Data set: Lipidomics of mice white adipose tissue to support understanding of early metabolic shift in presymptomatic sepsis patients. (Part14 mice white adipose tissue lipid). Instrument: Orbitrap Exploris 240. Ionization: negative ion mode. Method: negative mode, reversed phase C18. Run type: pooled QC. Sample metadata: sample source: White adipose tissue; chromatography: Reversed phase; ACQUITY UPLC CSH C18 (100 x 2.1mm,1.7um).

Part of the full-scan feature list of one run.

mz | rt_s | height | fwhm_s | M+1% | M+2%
743.138 | 142 | 9.0e5 | 3 | - | -
203.074 | 142 | 2.6e6 | 6 | - | -
534.119 | 142 | 1.0e6 | 3 | - | -
607.038 | 143 | 3.2e6 | 5 | 42 | -
201.071 | 144 | 1.6e6 | 7 | - | -
240.059 | 144 | 8.2e5 | 3 | - | -
279.233 | 144 | 3.3e6 | 5 | - | -
325.184 | 144 | 3.2e6 | 3 | - | -
441.207 | 144 | 2.5e6 | 3 | - | -
460.132 | 144 | 2.0e6 | 4 | - | -
551.147 | 144 | 2.0e6 | 7 | - | -
965.195 | 144 | 2.0e6 | 3 | 76 | -
421.226 | 144 | 1.8e6 | 3 | - | -
642.395 | 144 | 1.4e6 | 3 | - | -
227.496 | 144 | 1.1e6 | 4 | - | -
398.132 | 144 | 1.1e6 | 4 | - | -
507.161 | 145 | 3.0e6 | 7 | - | -
206.973 | 145 | 2.8e6 | 4 | - | -
339.199 | 145 | 2.1e6 | 3 | - | -
470.161 | 145 | 2.0e6 | 3 | - | -
452.100 | 145 | 1.9e6 | 4 | - | -
297.153 | 145 | 1.5e6 | 3 | - | -
464.154 | 145 | 1.3e6 | 4 | - | -
581.050 | 146 | 1.1e6 | 3 | - | -
297.047 | 146 | 8.7e5 | 5 | - | -
235.926 | 146 | 8.0e5 | 3 | - | -
734.096 | 146 | 2.3e6 | 4 | 52 | -
1133.222 | 146 | 1.3e6 | 4 | - | -
1135.222 | 146 | 1.3e6 | 4 | 68 | -
1345.203 | 147 | 3.2e6 | 3 | 63 | -
599.059 | 147 | 2.7e6 | 5 | 45 | 43
1343.204 | 147 | 1.6e6 | 3 | 130 | -
816.022 | 147 | 1.4e6 | 5 | 78 | 39
1348.204 | 147 | 7.4e5 | 3 | - | -
737.093 | 147 | 5.2e5 | 3 | - | -
805.993 | 148 | 1.8e6 | 5 | 58 | 61
415.092 | 148 | 1.2e6 | 4 | 39 | -
491.090 | 148 | 1.2e6 | 3 | 34 | -
857.325 | 148 | 4.7e5 | 3 | - | -
652.044 | 148 | 1.1e6 | 4 | 50 | -
